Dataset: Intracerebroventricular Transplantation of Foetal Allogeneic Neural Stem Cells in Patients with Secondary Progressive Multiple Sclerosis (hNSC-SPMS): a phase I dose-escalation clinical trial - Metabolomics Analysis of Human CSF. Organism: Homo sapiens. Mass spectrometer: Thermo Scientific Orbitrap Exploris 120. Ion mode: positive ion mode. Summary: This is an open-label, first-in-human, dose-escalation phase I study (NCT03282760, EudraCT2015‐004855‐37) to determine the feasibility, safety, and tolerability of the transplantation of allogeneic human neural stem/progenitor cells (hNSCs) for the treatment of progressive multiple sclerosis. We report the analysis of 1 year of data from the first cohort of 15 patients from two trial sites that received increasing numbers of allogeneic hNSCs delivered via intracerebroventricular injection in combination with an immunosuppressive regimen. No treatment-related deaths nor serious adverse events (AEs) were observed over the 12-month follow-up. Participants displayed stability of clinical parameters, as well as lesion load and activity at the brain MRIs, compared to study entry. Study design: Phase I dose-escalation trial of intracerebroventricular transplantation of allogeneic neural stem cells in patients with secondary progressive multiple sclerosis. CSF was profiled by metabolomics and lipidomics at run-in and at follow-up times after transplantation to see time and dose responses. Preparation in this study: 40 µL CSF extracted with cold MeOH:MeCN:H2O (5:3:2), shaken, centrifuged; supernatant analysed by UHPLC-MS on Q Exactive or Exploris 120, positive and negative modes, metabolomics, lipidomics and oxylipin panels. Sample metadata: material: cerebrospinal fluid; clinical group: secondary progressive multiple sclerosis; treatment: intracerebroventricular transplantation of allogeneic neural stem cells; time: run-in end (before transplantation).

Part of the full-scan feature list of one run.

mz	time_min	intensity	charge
334.046	4.32	5.1e4	-
156.991	4.32	2.6e5	-
481.157	4.32	5.9e4	-
184.986	4.33	4.0e5	-
113.029	4.33	7.5e4	-
160.097	4.33	5.0e4	-
111.023	4.33	6.4e4	-
522.137	4.33	4.9e4	-
115.964	4.33	3.7e5	-
119.029	4.33	1.7e5	-
112.520	4.33	1.3e5	-
90.507	4.34	4.9e5	-
120.526	4.34	5.4e4	-
249.957	4.34	4.8e4	-
115.017	4.35	6.3e4	-
90.507	4.35	6.0e5	-
184.986	4.35	4.1e5	-
119.029	4.35	1.8e5	-
296.538	4.35	6.3e4	-
74.060	4.36	6.3e4	-
342.308	4.36	5.7e4	-
156.042	4.36	4.8e4	-
69.495	4.37	5.4e4	-
107.020	4.37	2.2e5	-
78.500	4.37	7.4e4	-
112.520	4.38	9.7e4	-
235.960	4.38	5.0e4	-
370.355	4.38	5.5e4	-
110.542	4.39	7.0e4	-
115.017	4.39	6.9e4	-
112.520	4.40	9.5e4	-
102.092	4.40	5.0e4	-
357.067	4.40	4.9e4	-
356.069	4.41	5.1e4	-
201.112	4.41	4.7e4	-
113.030	4.41	7.8e4	-
90.507	4.42	5.0e5	-
171.102	4.42	4.8e4	-
234.634	4.42	5.0e4	-
181.996	4.42	7.0e4	-
112.520	4.44	1.0e5	-
74.060	4.44	5.9e4	-
248.148	4.44	4.9e4	-
88.004	4.44	4.8e4	-
154.044	4.45	5.2e4	-
156.991	4.45	1.7e5	-
235.960	4.45	4.9e4	-
333.548	4.45	4.7e4	-
115.050	4.46	4.7e4	-
98.016	4.46	1.0e5	-
101.012	4.46	7.6e4	-
90.507	4.47	5.0e5	-
156.991	4.47	1.7e5	-
115.964	4.48	2.5e5	-
113.030	4.48	7.8e4	-
657.227	4.48	4.9e4	-
170.488	4.48	5.7e4	-
78.500	4.49	4.8e4	-
359.029	4.50	5.3e4	-
90.507	4.50	5.4e5	-
102.509	4.51	6.6e4	-
181.996	4.51	6.5e4	-
143.959	4.52	7.6e4	-
119.029	4.52	1.3e5	-
99.514	4.52	8.7e4	-
90.507	4.53	4.6e5	-
98.016	4.54	1.1e5	-
112.520	4.54	9.3e4	-
249.957	4.55	5.1e4	-
88.004	4.55	5.0e4	-
225.185	4.55	4.9e4	-
115.964	4.55	2.2e5	-
392.091	4.55	4.9e4	-
90.507	4.56	4.3e5	-
143.997	4.56	5.8e4	-
235.960	4.56	4.8e4	-
115.964	4.57	1.9e5	-
99.515	4.57	6.5e4	-
74.060	4.58	5.0e4	-
78.500	4.58	5.1e4	-
119.029	4.59	1.5e5	-
113.029	4.60	6.8e4	-
90.507	4.60	4.6e5	-
177.980	4.60	5.1e4	-
99.514	4.60	9.8e4	-
91.028	4.60	6.5e4	-
100.112	4.60	4.9e4	-
143.959	4.61	7.0e4	-
101.020	4.62	5.2e4	-
115.017	4.63	5.0e4	-
143.959	4.64	7.4e4	-
98.016	4.65	7.9e4	-
111.530	4.65	5.3e4	-
154.086	4.65	5.2e4	-
329.269	4.65	4.7e4	-
119.029	4.67	9.6e4	-
113.029	4.68	6.6e4	-
83.061	4.68	5.1e4	-
67.996	4.69	5.2e4	-
119.029	4.70	9.8e4	-
